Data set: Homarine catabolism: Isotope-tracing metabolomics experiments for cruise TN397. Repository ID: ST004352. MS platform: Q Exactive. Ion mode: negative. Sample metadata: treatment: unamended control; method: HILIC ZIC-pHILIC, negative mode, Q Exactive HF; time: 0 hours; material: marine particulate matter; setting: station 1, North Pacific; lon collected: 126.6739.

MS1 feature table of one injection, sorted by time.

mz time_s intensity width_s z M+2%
87.0076 411 4.2e5 4 - -
200.0937 411 4.2e5 5 - -
104.0243 411 4.1e5 5 - -
173.0825 411 4.0e5 4 - -
115.0502 411 3.9e5 7 - -
190.0729 411 3.8e5 6 - -
138.0300 411 3.8e5 5 - -
137.0347 411 3.6e5 4 - -
146.0715 411 3.6e5 4 - -
114.0185 411 3.5e5 4 - -
74.0235 411 3.5e5 4 - -
84.0079 411 3.4e5 14 - -
174.0778 411 3.4e5 4 - -
216.0889 411 3.3e5 4 - -
162.0777 411 3.2e5 5 - -
88.0029 411 3.2e5 4 - -
94.0287 411 3.2e5 5 - -
101.0345 411 3.2e5 6 - -
192.0886 411 3.1e5 9 - -
117.0194 411 3.1e5 4 - -
191.0932 411 3.1e5 8 - -
135.0553 411 3.0e5 4 - -
85.0395 411 3.0e5 6 - -
165.0774 411 3.0e5 4 - -
161.0825 411 2.9e5 6 - -
164.0821 411 2.9e5 5 - -
99.0552 411 2.9e5 6 - -
110.0236 411 2.8e5 5 - -
119.0240 411 2.8e5 4 - -
158.0464 411 2.7e5 6 - -
173.0462 411 2.7e5 4 - -
178.0728 411 2.6e5 10 - -
150.0300 411 2.6e5 5 - -
151.0505 411 2.6e5 8 - -
146.0351 411 2.5e5 6 - -
123.0189 411 2.4e5 4 - -
148.0620 411 2.4e5 5 - -
201.0777 411 2.4e5 6 - -
93.0195 411 2.4e5 8 - -
160.0508 411 2.3e5 6 - -
123.0302 411 2.3e5 6 - -
100.0392 411 2.3e5 4 - -
132.0193 411 2.1e5 11 - -
149.0823 411 2.1e5 6 - -
204.0886 411 2.1e5 6 - -
205.0727 411 2.1e5 5 - -
191.0568 411 2.0e5 6 - -
187.0620 411 2.0e5 5 - -
213.0889 411 2.0e5 4 - -
188.0572 411 2.0e5 11 - -
199.0733 411 1.9e5 6 - -
100.0029 411 1.9e5 6 - -
72.0079 411 1.9e5 5 - -
112.0141 411 1.9e5 6 - -
93.0446 411 1.9e5 5 - -
123.0666 411 1.8e5 6 - -
87.0188 411 1.8e5 6 - -
79.0289 411 1.8e5 6 - -
181.0725 411 1.8e5 6 - -
137.0710 411 1.8e5 10 - -
188.0934 411 1.8e5 5 - -
229.0842 411 1.7e5 12 - -
177.0411 411 1.7e5 10 - -
116.0342 411 1.6e5 4 - -
119.0351 411 1.6e5 6 - -
176.0570 411 1.5e5 6 - -
174.0666 411 1.5e5 5 - -
185.0826 411 1.4e5 5 - -
207.0883 411 1.4e5 11 - -
96.0192 411 1.4e5 6 - -
187.0731 411 1.3e5 12 - -
125.0711 411 1.3e5 6 - -
146.0461 411 1.2e5 5 - -
158.0715 411 1.2e5 14 - -
76.0028 411 9.6e4 21 - -
215.0683 411 9.3e4 12 - -
156.0558 411 9.2e4 10 - -
114.0549 411 8.8e4 10 - -
155.0355 411 6.5e4 11 - -
88.9869 411 5.3e4 26 - -
158.0351 411 5.2e4 5 - -
84.0192 417 5.0e5 5 - -
149.0460 417 4.9e5 5 - -
134.0714 417 4.6e5 5 - -
172.0622 417 4.2e5 5 - -
125.0346 417 4.0e5 6 - -
119.0240 417 3.9e5 5 - -
225.0891 417 3.8e5 5 - -
67.0289 417 3.5e5 6 - -
202.0730 417 3.5e5 5 - -
146.0715 417 3.4e5 5 - -
200.0937 417 3.4e5 5 - -
189.0776 417 3.3e5 5 - -
69.0082 417 3.3e5 6 - -
133.0398 417 3.2e5 6 - -
94.0399 417 3.2e5 4 - -
161.0461 417 3.2e5 5 - -
144.0558 417 3.2e5 5 - -
140.0456 417 3.1e5 5 - -
152.0457 417 2.9e5 5 - -
198.0781 417 2.8e5 5 - -
137.0347 417 2.7e5 5 - -
174.0778 417 2.7e5 5 - -
164.0458 417 2.6e5 5 - -
161.0825 417 2.6e5 5 - -
173.0462 417 2.6e5 7 - -
158.0464 417 2.5e5 5 - -
98.0348 417 2.4e5 5 - -
146.0351 417 2.3e5 5 - -
160.0509 417 2.2e5 4 - -
216.0889 417 2.1e5 5 - -
117.0196 417 2.0e5 7 - -
199.0733 417 1.9e5 6 - -
201.0889 417 1.8e5 12 - -
164.0569 417 1.8e5 11 - -
150.0300 417 1.6e5 7 - -
203.0933 417 1.6e5 11 - -
147.0303 417 1.6e5 11 - -
228.0888 417 1.5e5 12 - -
110.0237 417 1.5e5 6 - -
72.9919 417 1.5e5 6 - -
213.0891 417 1.5e5 6 - -
239.1055 417 1.3e5 8 - -
214.0807 417 1.3e5 14 - -
185.0827 417 1.2e5 6 - -
176.0572 417 1.2e5 6 - -
200.0574 417 1.2e5 8 - -
210.0783 417 1.2e5 7 - -
119.0353 417 1.2e5 7 - -
146.0463 417 1.1e5 7 - -
211.0735 417 1.1e5 6 - -
155.0453 417 1.1e5 5 - -
143.0353 417 1.0e5 12 - -
142.0402 417 1.0e5 4 - -
115.0291 417 9.8e4 8 - -
117.0447 417 9.0e4 22 - -
96.0444 417 8.8e4 11 - -
196.0624 417 8.1e4 13 - -
92.0130 417 8.0e4 4 - -
61.0368 417 6.4e4 18 - -
117.0910 417 4.0e4 31 - -
173.0826 418 3.5e5 5 - -
96.9589 418 3.1e5 6 - -
184.0624 418 2.8e5 4 - -
126.0662 418 2.6e5 4 - -
151.0616 418 2.5e5 6 - -
167.0569 418 2.5e5 101 - -
190.0728 418 2.4e5 4 - -
113.0346 418 2.3e5 6 - -
162.0777 418 2.2e5 5 - -
127.0503 418 2.2e5 4 - -
187.0620 418 2.2e5 5 - -
94.0035 418 2.2e5 7 - -
137.0459 418 2.1e5 4 - -
164.0822 418 2.1e5 5 - -
165.0774 418 1.9e5 5 - -
139.0504 418 1.9e5 4 - -
204.0886 418 1.7e5 6 - -
205.0727 418 1.6e5 6 - -
123.0190 418 1.4e5 7 - -
99.0553 418 1.4e5 7 - -
174.0667 418 1.4e5 5 - -
188.0935 418 1.3e5 6 - -
201.0778 418 1.2e5 6 - -
101.0346 418 1.1e5 7 - -
176.0824 418 1.1e5 5 - -
68.0242 418 1.0e5 5 - -
158.0351 418 6.3e4 4 - -
129.0296 418 6.0e4 8 - -
130.0862 419 1.4e5 6 - -
116.0342 419 7.1e4 5 - -
239.1399 419 7.1e4 115 - -
129.0547 419 5.3e4 48 - -
139.9371 419 5.2e4 8 - -
85.0032 419 5.1e4 5 - -
228.0697 420 4.7e4 19 - -
140.9852 421 7.3e4 13 - -
129.0183 422 6.1e4 5 - -
130.0863 423 1.4e5 8 - -
293.1764 423 4.6e4 27 - -
159.0291 423 1.8e5 7 - -
79.9562 423 6.4e4 47 - -
126.9861 424 1.1e5 6 - -
115.0026 424 4.8e4 19 - -
135.0302 425 1.7e5 19 - -
302.0007 425 5.9e4 10 - -
61.0166 427 4.9e5 7 - -
78.9657 428 5.2e4 17 - -
201.0887 429 6.3e4 9 - -
164.0570 429 5.0e4 12 - -
108.0444 429 4.0e4 13 - -
61.0014 431 3.3e5 5 - -
179.0568 432 1.6e5 6 - -
178.0615 432 8.6e4 14 - -
193.0727 432 7.9e4 8 - -
151.0505 432 6.0e4 10 - -
205.0727 432 5.8e4 7 - -
149.0824 432 5.7e4 15 - -
126.0299 432 5.5e4 9 - -
300.9797 432 5.3e4 9 - -
192.0886 432 5.1e4 9 - -
115.0057 432 4.9e4 29 - -
243.0996 432 4.7e4 6 - -
178.0726 432 4.3e4 8 - -
110.0712 432 4.2e4 5 - -
336.3275 432 4.1e4 18 - -
76.9868 433 2.8e5 13 - -
203.0932 433 5.6e4 15 - -
80.0242 433 5.3e4 11 - -
93.0447 433 5.3e4 14 - -
471.9434 434 7.5e4 6 - -
213.0884 434 4.1e4 14 - -
139.0157 435 1.3e5 17 - -
80.0106 435 4.6e4 14 - -
206.0463 435 4.4e4 10 - -
187.0733 438 4.4e4 6 - -
155.0011 439 9.0e4 12 - -
215.0096 439 4.7e4 29 - -
76.0028 440 8.5e4 8 - -
99.0553 440 4.2e4 15 - -
235.9534 441 8.4e4 18 - -
80.0106 441 5.8e4 19 - -
114.9351 441 5.1e4 6 - -
61.0053 441 4.2e4 6 - -
61.0012 442 2.9e5 8 - -
61.0359 442 1.1e5 43 - -
82.9598 442 5.8e4 44 - -
171.1383 442 5.7e4 48 - -
256.0860 442 5.5e4 13 - -
173.9568 443 6.5e4 29 - -
337.9062 443 5.3e4 22 - -
68.0242 444 5.7e4 19 - -
135.9700 445 8.2e4 28 - -
112.0141 445 5.7e4 29 - -
228.0697 445 5.7e4 22 - -
199.1699 445 4.9e4 27 - -
119.0342 446 4.5e4 10 - -
61.2216 447 4.4e4 12 - -
174.9541 447 4.2e4 34 - -
170.9961 448 1.1e5 30 - -
162.0413 450 2.1e5 25 - -
302.0005 450 4.1e4 19 - -
194.9054 452 6.4e4 51 - -
208.9341 452 5.9e4 30 - -
164.0344 452 4.1e4 24 - -
146.0452 453 4.6e4 9 - -
85.0031 453 4.5e4 10 - -
61.0023 454 1.6e5 5 - -
164.0821 456 4.7e4 7 - -
129.0296 456 4.7e4 11 - -
76.9868 457 2.5e5 5 - -
76.0028 457 9.8e4 11 - -
104.0243 457 7.9e4 18 - -
107.0370 457 6.8e4 16 - -
116.0342 457 5.2e4 16 - -
232.9245 457 4.3e4 15 - -
93.0334 457 2.9e5 65 - -
77.9685 457 6.0e4 41 - -
172.9572 458 5.0e5 42 - -
154.9465 458 1.8e5 38 - -
78.9656 458 6.0e4 16 - -
283.6373 458 4.4e4 13 - -
114.9352 459 5.4e4 22 - -
163.0618 461 4.8e5 8 - -
124.0506 461 4.6e5 5 - -
66.0085 461 4.4e5 4 - -
147.0668 461 4.2e5 4 - -
150.0664 461 4.1e5 9 - -
90.0086 461 3.6e5 4 - -
157.0511 461 3.6e5 4 - -
135.0667 461 3.5e5 4 - -
171.0669 461 3.4e5 5 - -
97.0396 461 3.3e5 10 - -
175.0618 461 3.3e5 4 - -
149.0460 461 2.6e5 4 - -
108.0556 461 2.6e5 4 - -
108.0192 461 2.6e5 9 - -
162.0664 461 2.5e5 5 - -
160.0621 461 2.5e5 4 - -
177.0776 461 2.4e5 4 - -
146.0715 461 2.2e5 4 - -
189.0776 461 2.1e5 4 - -
133.0398 461 2.0e5 5 - -
173.0825 461 2.0e5 5 - -
172.0622 461 2.0e5 4 - -
111.0189 461 2.0e5 20 - -
134.0714 461 1.8e5 9 - -
174.0778 461 1.8e5 5 - -
84.0191 461 1.7e5 9 - -
187.0620 461 1.5e5 4 - -
94.0399 461 1.5e5 4 - -
152.0457 461 1.5e5 3 - -
140.0456 461 1.5e5 4 - -
151.0617 461 1.4e5 5 - -
160.0508 461 1.4e5 13 - -
200.0938 461 1.4e5 5 - -
125.0346 461 1.4e5 9 - -
178.0615 461 1.3e5 5 - -
161.0460 461 1.3e5 4 - -
139.0504 461 1.3e5 5 - -
190.0729 461 1.3e5 8 - -
184.0622 461 1.2e5 5 - -
138.0300 461 1.2e5 5 - -
216.0889 461 1.2e5 7 - -
119.0240 461 1.1e5 13 - -
164.0459 461 1.1e5 4 - -
98.0348 461 1.0e5 10 - -
203.0933 461 1.0e5 6 - -
127.0503 461 9.6e4 5 - -
158.0464 461 9.6e4 3 - -
191.0933 461 9.1e4 6 - -
112.0505 461 9.0e4 5 - -
88.9869 461 9.0e4 10 - -
164.0821 461 8.5e4 6 - -
137.0459 461 8.2e4 9 - -
205.0729 461 8.2e4 6 - -
123.0302 461 8.0e4 6 - -
126.0299 461 8.0e4 17 - -
139.0616 461 7.8e4 7 - -
154.0614 461 7.6e4 10 - -
188.0573 461 7.3e4 8 - -
191.0567 461 7.3e4 3 - -
115.0502 461 7.1e4 16 - -
117.0184 461 7.0e4 18 - -
151.0506 461 6.9e4 8 - -
110.0712 461 6.9e4 3 - -
142.0401 461 6.5e4 13 - -
120.0192 461 6.4e4 11 - -
229.0843 461 6.1e4 6 - -
239.1061 461 5.9e4 23 - -
165.0409 461 5.7e4 6 - -
140.0707 461 5.4e4 7 - -
156.0558 461 5.4e4 27 - -
199.0734 461 5.4e4 6 - -
158.0351 461 5.1e4 6 - -
115.0291 461 5.1e4 7 - -
183.0670 461 5.0e4 10 - -
99.0553 461 4.5e4 9 - -
61.0270 462 1.2e5 23 - -
202.0730 462 1.1e5 9 - -
214.0810 462 1.1e5 23 - -
161.0824 462 8.9e4 13 - -
119.0352 462 7.4e4 5 - -
174.0666 462 6.5e4 16 - -
61.0430 462 6.0e4 14 - -
158.0715 462 5.8e4 14 - -
157.0114 462 5.8e4 32 - -
215.0095 462 5.1e4 6 - -
61.0013 464 4.2e5 13 - -
61.0043 464 7.6e4 6 - -
180.0521 466 4.8e4 10 - -
108.0556 468 1.5e5 6 - -
160.0621 468 1.2e5 5 - -
179.0568 468 1.2e5 5 - -
184.0621 468 7.6e4 5 - -
208.6119 468 7.0e4 7 - -
112.0142 468 6.7e4 8 - -
110.0237 468 6.2e4 5 - -
471.9437 468 5.8e4 14 - -
199.1700 468 4.7e4 13 - -
66.0085 469 3.1e5 6 - -
94.0287 469 1.1e5 7 - -
152.0457 469 7.8e4 6 - -
84.0272 469 6.6e4 16 - -
68.0242 469 6.2e4 9 - -
120.0193 469 5.9e4 5 - -
228.0697 472 7.1e4 13 - -
330.8616 472 6.4e4 9 - -
129.0548 472 5.5e4 15 - -
214.0799 473 1.2e5 46 - -
208.1100 474 2.0e5 22 - -
77.9684 474 5.1e4 14 - -
151.0392 474 4.2e4 6 - -
94.9308 475 4.7e4 10 - -
61.0270 477 1.2e5 14 - -
76.9868 478 2.5e5 4 - -
186.0778 478 2.0e5 5 - -
162.0776 478 1.1e5 6 - -
117.0185 478 5.9e4 13 - -
201.0779 478 5.4e4 13 - -
66.0085 478 5.0e5 5 - -
108.0192 478 2.4e5 7 - -
102.0549 478 2.0e5 86 - -
135.0667 478 1.8e5 9 - -
80.8773 478 1.6e5 8 - -
160.0621 478 1.4e5 5 - -
200.0937 478 1.2e5 7 - -
78.8808 478 1.1e5 5 - -
152.0456 478 1.0e5 5 - -
138.0300 478 9.3e4 20 - -
108.0386 478 9.2e4 5 - -
248.7665 478 6.6e4 7 - -
185.0824 478 5.9e4 4 - -
112.0394 478 5.7e4 9 - -
93.0334 479 3.3e5 84 - -
92.0494 479 1.3e5 60 - -
91.0389 479 9.5e4 7 - -
123.0189 479 7.0e4 8 - -
195.9974 480 8.6e4 11 - -
216.8977 480 6.5e4 18 - -
